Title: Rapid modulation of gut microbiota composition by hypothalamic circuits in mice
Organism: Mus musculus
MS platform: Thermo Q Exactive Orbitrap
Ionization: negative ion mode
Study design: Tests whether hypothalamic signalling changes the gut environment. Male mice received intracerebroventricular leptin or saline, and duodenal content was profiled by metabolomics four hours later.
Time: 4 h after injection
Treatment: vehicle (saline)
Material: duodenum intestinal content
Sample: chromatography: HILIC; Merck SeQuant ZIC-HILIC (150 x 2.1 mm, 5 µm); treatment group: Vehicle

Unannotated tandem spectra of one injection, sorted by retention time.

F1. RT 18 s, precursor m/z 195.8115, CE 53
160.843|1000; 195.813|270; 91.994|210; 91.989|193; 61.988|175; 130.928|173; 85.952|155; 64.926|154; 64.899|151

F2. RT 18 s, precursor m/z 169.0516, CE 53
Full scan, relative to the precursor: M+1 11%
149.863|1000; 127.865|939; 61.078|855; 57.035|771

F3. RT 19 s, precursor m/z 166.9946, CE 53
68.996|1000; 85.900|169; 91.990|167; 155.825|158

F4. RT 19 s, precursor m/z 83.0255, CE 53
83.025|1000; 65.451|113; 56.398|106; 58.324|101

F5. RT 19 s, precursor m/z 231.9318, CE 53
61.988|1000; 99.927|200; 116.867|90; 115.847|75; 64.998|73; 50.989|56

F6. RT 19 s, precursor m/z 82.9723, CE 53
77.081|1000; 76.027|957; 71.206|935; 50.103|838; 56.821|809

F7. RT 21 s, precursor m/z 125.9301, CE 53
125.930|1000; 117.034|539; 65.999|411; 120.130|411

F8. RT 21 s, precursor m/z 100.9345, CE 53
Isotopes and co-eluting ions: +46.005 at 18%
100.935|1000; 80.041|721; 65.971|712

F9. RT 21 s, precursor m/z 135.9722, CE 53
61.988|1000; 135.973|153; 65.999|66; 96.832|60; 77.553|58; 108.429|56; 59.716|56; 86.712|55; 79.382|54; 63.560|47; 50.102|42

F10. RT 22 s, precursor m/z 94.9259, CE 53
91.993|1000; 94.926|993; 51.222|476; 71.804|459; 51.814|402

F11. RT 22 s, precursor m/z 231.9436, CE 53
61.988|1000; 99.927|174; 91.990|69; 191.084|63; 63.922|55

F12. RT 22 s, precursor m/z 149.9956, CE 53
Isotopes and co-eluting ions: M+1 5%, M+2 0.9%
91.992|1000; 126.560|543; 83.156|529; 67.648|510; 141.627|506; 92.764|495; 76.146|484; 69.390|442; 71.214|438; 63.429|413

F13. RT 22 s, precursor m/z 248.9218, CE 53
99.927|1000; 91.991|513; 61.988|475; 82.109|296; 107.951|269; 60.912|234; 91.059|232; 66.031|223; 62.013|216

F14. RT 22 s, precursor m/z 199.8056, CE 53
91.989|1000; 91.994|715; 112.846|592; 164.838|554; 75.915|511; 61.988|486

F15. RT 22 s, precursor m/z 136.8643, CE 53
136.864|1000; 99.927|534; 65.999|529; 91.991|268; 79.957|262; 86.896|217; 80.966|217

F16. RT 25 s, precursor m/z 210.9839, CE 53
91.989|1000; 91.994|518; 153.901|496; 198.911|470; 138.893|419; 146.177|414

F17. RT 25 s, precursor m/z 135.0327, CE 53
99.927|1000; 92.027|473; 91.990|270; 65.015|269; 135.034|179; 66.010|169

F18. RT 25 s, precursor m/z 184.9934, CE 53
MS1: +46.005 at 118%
68.996|1000; 116.653|181; 123.073|171; 100.535|150; 80.271|148; 69.212|135

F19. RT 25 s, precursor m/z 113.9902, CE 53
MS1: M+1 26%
69.999|1000; 68.996|888; 91.990|615; 86.717|427; 90.138|404; 106.366|396; 96.730|391; 64.596|379; 51.295|346; 96.841|340

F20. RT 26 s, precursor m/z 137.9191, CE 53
61.988|1000; 91.995|216; 129.484|198; 65.241|177; 118.367|176; 72.790|173

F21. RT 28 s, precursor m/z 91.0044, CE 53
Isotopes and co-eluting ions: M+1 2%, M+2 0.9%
90.765|1000

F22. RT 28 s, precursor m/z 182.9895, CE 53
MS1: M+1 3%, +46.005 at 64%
68.996|1000; 112.987|274

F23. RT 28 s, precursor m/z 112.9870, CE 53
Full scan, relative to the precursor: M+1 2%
68.996|1000; 112.987|42

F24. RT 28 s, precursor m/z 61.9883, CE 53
61.988|1000

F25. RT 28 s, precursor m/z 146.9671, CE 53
61.988|1000

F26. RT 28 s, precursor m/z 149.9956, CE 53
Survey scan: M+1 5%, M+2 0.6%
149.995|1000; 106.006|667; 91.989|425; 91.994|263; 132.843|189; 83.889|177; 65.031|177

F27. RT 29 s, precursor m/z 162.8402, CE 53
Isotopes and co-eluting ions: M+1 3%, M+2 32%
61.988|1000; 162.841|307; 91.992|60

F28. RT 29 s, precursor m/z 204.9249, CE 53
61.988|1000; 91.989|182; 98.119|133; 69.949|105; 53.939|98

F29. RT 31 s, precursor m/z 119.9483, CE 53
61.988|1000

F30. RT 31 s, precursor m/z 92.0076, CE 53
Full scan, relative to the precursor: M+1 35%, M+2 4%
75.456|1000; 79.585|984; 89.575|923; 62.269|891; 52.525|857; 84.957|836; 60.385|751; 51.894|732

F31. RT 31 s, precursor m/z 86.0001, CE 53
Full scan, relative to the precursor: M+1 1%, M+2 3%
86.000|1000; 66.056|57; 62.889|53

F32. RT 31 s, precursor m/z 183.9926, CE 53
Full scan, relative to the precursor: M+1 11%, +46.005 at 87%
68.996|1000; 69.999|412; 113.990|202; 112.987|92; 91.993|43

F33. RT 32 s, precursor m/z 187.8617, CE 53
61.988|1000; 141.870|553; 159.880|313; 114.147|68; 175.068|67; 55.977|56; 79.897|51

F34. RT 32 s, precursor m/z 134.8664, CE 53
134.867|1000; 99.927|396; 92.026|228; 65.014|87; 92.069|70; 64.041|64

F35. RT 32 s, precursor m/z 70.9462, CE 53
56.516|1000; 55.495|941

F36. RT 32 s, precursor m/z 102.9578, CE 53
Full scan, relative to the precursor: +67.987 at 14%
61.988|1000; 51.371|483; 66.543|423; 59.072|422; 77.365|417; 68.380|406; 57.021|393; 54.234|391; 67.357|379

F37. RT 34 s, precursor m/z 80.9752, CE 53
54.089|1000; 63.106|917

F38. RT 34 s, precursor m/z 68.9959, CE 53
57.622|1000; 57.970|802

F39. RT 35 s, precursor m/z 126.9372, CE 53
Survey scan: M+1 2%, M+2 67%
82.947|1000; 95.779|89; 100.372|88; 58.725|86; 76.732|86; 61.093|80; 58.364|75

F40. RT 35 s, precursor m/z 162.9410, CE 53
61.988|1000

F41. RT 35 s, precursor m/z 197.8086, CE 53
61.988|1000; 162.841|872; 160.843|842; 197.809|522; 91.992|485; 68.996|324; 55.942|281; 56.954|244; 61.977|229

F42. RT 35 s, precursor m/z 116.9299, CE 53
99.927|1000; 116.930|613; 73.030|301; 111.877|48

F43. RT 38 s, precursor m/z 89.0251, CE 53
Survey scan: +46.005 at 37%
89.025|1000; 75.880|156; 57.510|144; 86.693|126

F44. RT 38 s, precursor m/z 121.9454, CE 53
61.988|1000

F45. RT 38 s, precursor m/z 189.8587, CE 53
61.988|1000; 143.867|634; 161.877|315; 109.808|102; 92.661|95; 81.781|89; 66.216|76; 50.759|74

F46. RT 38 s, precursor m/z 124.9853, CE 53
61.988|1000; 96.961|208; 62.074|43

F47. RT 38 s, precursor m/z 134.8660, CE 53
134.867|1000; 99.927|369; 91.990|157; 65.014|102; 92.026|88; 99.049|77; 101.040|71; 119.097|66; 92.918|63

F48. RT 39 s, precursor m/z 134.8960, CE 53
134.896|1000; 99.927|624; 65.015|258; 92.026|246; 91.992|136

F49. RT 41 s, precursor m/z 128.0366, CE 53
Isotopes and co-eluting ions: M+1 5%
128.037|1000; 91.989|383; 91.994|315; 70.900|311; 116.005|301; 52.079|267

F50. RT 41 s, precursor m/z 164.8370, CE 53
91.991|1000; 164.837|696; 65.999|151; 86.990|143

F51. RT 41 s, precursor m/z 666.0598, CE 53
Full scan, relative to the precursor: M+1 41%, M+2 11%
99.927|1000; 666.062|954; 184.041|704; 91.994|668; 359.001|258; 165.187|256; 254.803|252; 149.123|233; 291.240|223; 100.094|204
